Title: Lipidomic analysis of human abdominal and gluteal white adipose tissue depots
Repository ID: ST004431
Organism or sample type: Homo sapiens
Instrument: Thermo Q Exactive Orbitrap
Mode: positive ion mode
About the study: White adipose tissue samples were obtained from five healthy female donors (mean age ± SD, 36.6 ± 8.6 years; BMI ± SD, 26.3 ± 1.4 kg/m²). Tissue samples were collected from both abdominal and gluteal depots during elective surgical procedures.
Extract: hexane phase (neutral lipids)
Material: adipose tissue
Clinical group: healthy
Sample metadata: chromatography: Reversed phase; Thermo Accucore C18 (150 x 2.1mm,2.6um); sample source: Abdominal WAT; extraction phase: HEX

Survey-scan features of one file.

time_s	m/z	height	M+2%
1945	626.237	1.5e5	-
1945	299.147	8.4e4	-
1948	337.235	1.1e5	-
1951	429.241	6.5e5	-
1951	505.864	3.1e5	-
1951	641.839	2.3e5	-
1951	709.826	1.9e5	-
1951	777.814	1.6e5	-
1951	845.801	1.5e5	-
1951	311.257	1.4e5	-
1951	507.860	1.1e5	-
1953	326.379	1.5e6	-
1953	488.874	1.4e6	-
1953	556.861	1.2e6	-
1953	259.133	5.7e5	-
1953	490.870	4.4e5	-
1953	558.858	4.1e5	-
1953	332.332	3.5e5	-
1953	343.296	3.1e5	-
1953	311.930	2.9e5	-
1953	349.061	2.7e5	-
1953	340.358	2.6e5	-
1953	350.988	2.4e5	-
1953	417.346	2.3e5	-
1953	425.135	1.6e5	-
1956	624.849	1.1e6	35
1956	447.905	1.0e6	-
1956	692.836	9.8e5	-
1956	760.823	8.4e5	-
1956	515.893	8.1e5	-
1956	583.880	8.0e5	-
1956	270.978	7.5e5	-
1956	423.200	7.4e5	-
1956	451.231	7.1e5	-
1956	828.811	6.8e5	-
1956	379.917	6.5e5	-
1956	651.868	6.0e5	-
1956	719.855	5.8e5	-
1956	299.111	5.4e5	-
1956	896.799	5.2e5	-
1956	787.842	4.9e5	-
1956	474.941	4.3e5	-
1956	964.785	4.2e5	-
1956	855.829	4.2e5	-
1956	833.825	3.8e5	-
1956	694.833	3.3e5	-
1956	542.928	3.3e5	-
1956	923.816	3.3e5	-
1956	1032.773	3.2e5	-
1956	365.278	3.0e5	-
1956	365.106	3.0e5	-
1956	610.916	3.0e5	-
1956	991.804	2.6e5	-
1956	830.809	2.3e5	-
1956	762.821	2.3e5	-
1956	406.953	2.3e5	-
1956	294.241	1.6e5	-
1956	479.263	1.6e5	-
1956	651.336	1.5e5	-
1956	271.189	1.4e5	-
1956	457.276	1.3e5	-
1956	289.178	1.0e5	-
1956	319.225	9.6e4	-
1959	736.858	1.5e6	-
1959	804.846	1.4e6	-
1959	872.833	1.3e6	-
1959	256.962	1.0e6	-
1959	1178.778	9.9e5	-
1959	940.820	8.7e5	-
1959	514.876	8.3e5	-
1959	668.871	7.2e5	-
1959	582.863	6.8e5	-
1959	273.168	6.7e5	-
1959	460.925	5.9e5	-
1959	528.913	5.1e5	-
1959	351.100	4.7e5	-
1959	596.900	4.5e5	-
1959	718.838	4.3e5	-
1959	786.826	4.2e5	-
1959	392.937	3.6e5	-
1959	664.887	3.5e5	-
1959	732.875	3.2e5	-
1959	854.813	3.1e5	-
1959	678.903	2.8e5	-
1959	800.863	2.7e5	-
1959	922.801	2.5e5	-
1959	779.346	2.5e5	-
1959	990.788	2.2e5	-
1959	304.155	2.2e5	-
1959	1059.792	2.0e5	-
1959	746.890	1.9e5	-
1959	261.111	1.8e5	-
1959	257.137	1.8e5	-
1959	868.852	1.7e5	-
1959	317.115	1.5e5	-
1959	315.178	1.1e5	-
1961	368.883	1.3e6	-
1961	446.889	1.2e6	-
1961	436.871	1.2e6	-
1961	504.859	1.0e6	-
1961	378.901	9.1e5	-
1961	572.847	8.0e5	-
1961	640.834	6.5e5	-
1961	708.821	6.3e5	-
1961	650.851	4.9e5	-
1961	844.796	4.1e5	-
1961	912.783	3.4e5	-
1961	980.771	2.7e5	-
1961	310.913	2.6e5	-
1961	1048.757	2.0e5	-
1961	255.978	1.8e5	-
1961	399.179	1.7e5	-
1961	255.220	1.2e5	-
1964	776.809	4.5e5	-
1964	272.945	3.7e5	-
1964	408.920	2.3e5	-
1964	340.931	1.8e5	-
1964	656.808	8.2e4	-
1964	258.111	7.7e4	-
1964	860.771	7.2e4	-
1967	476.908	1.7e5	-
1967	544.895	1.7e5	-
1967	612.883	1.3e5	-
1967	816.845	1.2e5	-
1967	680.870	1.2e5	-
1967	292.172	1.1e5	-
1967	314.098	1.0e5	-
1967	748.857	1.0e5	-
1967	252.160	8.5e4	-
1967	764.835	4.6e4	-
1969	578.804	1.6e5	-
1969	646.790	1.2e5	-
1969	550.853	1.2e5	-
1969	714.779	1.1e5	-
1969	618.840	8.0e4	-
1969	686.827	7.1e4	-
1969	385.874	5.5e4	-
1969	252.124	5.4e4	-
1972	306.852	4.1e5	-
1972	374.840	2.7e5	-
1972	442.828	2.3e5	-
1972	510.816	1.8e5	-
1972	414.877	1.4e5	-
1972	482.865	1.2e5	-
1972	448.784	9.2e4	-
1972	516.772	8.3e4	-
1972	638.206	6.4e4	-
1972	322.826	6.0e4	-
1972	691.238	5.7e4	-
1972	700.043	5.2e4	-
1972	317.886	5.1e4	-
1972	458.802	4.5e4	-
1972	826.268	3.6e4	-
1975	424.898	1.9e5	-
1975	346.889	1.5e5	-
1975	492.886	1.4e5	-
1975	566.830	1.2e5	-
1975	426.802	1.1e5	-
1975	254.139	1.1e5	-
1975	634.818	8.0e4	-
1975	420.834	6.9e4	-
1975	664.822	6.6e4	-
1975	673.427	6.4e4	-
1975	702.805	6.4e4	-
1975	608.221	6.1e4	-
1975	664.621	6.1e4	-
1975	691.037	5.8e4	-
1975	488.822	5.7e4	-
1975	682.432	5.6e4	-
1975	647.011	5.5e4	-
1975	620.595	5.5e4	-
1975	690.835	5.4e4	-
1975	586.208	5.0e4	-
1978	284.871	3.1e5	-
1978	278.901	1.5e5	-
1978	404.820	1.5e5	-
1978	504.799	9.7e4	-
1978	572.787	7.5e4	-
1978	655.816	6.7e4	-
1978	629.600	6.5e4	-
1978	630.234	6.2e4	-
1978	615.558	6.2e4	-
1978	640.774	6.0e4	-
1978	270.972	5.9e4	-
1978	682.232	5.8e4	-
1978	593.545	5.3e4	-
1978	744.069	5.1e4	-
1978	623.230	4.9e4	-
1978	656.016	4.9e4	-
1978	726.459	4.7e4	-
1978	638.406	4.5e4	-
1978	717.653	4.3e4	-
1978	578.870	4.2e4	-
1978	708.848	4.1e4	-
1978	735.063	3.7e4	-
1978	691.438	3.6e4	-
1980	262.889	2.3e5	-
1980	430.855	2.0e5	-
1980	498.842	1.5e5	-
1980	436.811	1.3e5	-
